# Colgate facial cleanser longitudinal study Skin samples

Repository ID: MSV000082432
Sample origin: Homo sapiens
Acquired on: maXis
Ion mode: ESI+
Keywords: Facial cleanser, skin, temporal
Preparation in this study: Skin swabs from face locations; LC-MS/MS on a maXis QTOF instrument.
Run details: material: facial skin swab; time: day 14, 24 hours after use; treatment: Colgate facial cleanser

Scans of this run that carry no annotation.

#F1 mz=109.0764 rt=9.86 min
    mass 109.0747; y 999

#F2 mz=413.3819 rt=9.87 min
    mass 109.0604; y 666
    mass 121.0634; y 772
    mass 151.1454; y 757
    mass 163.1418; y 908
    mass 177.1654; y 742
    mass 219.1618; y 242
    mass 233.2260; y 651
    mass 241.2020; y 999
    mass 261.2525; y 757
    mass 283.1144; y 545
    mass 352.2176; y 621
    mass 379.3136; y 908
    mass 380.6903; y 273
    mass 397.3455; y 394
    mass 411.2975; y 636

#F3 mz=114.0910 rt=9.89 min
    mass 96.0813; y 140
    mass 97.0608; y 121
    mass 114.0879; y 999

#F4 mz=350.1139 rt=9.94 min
    mass 210.0018; y 55
    mass 227.0339; y 66
    mass 229.0107; y 76
    mass 229.0336; y 45
    mass 245.0401; y 50
    mass 268.0609; y 999
    mass 269.0581; y 153
    mass 270.0594; y 260
    mass 309.0886; y 830
    mass 310.0940; y 130
    mass 311.0867; y 318

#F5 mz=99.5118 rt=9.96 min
    mass 88.9973; y 191
    mass 99.5132; y 999

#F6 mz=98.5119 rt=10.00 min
    mass 77.9970; y 271
    mass 87.0043; y 999
    mass 90.9424; y 130
    mass 96.0076; y 214
    mass 97.0071; y 66
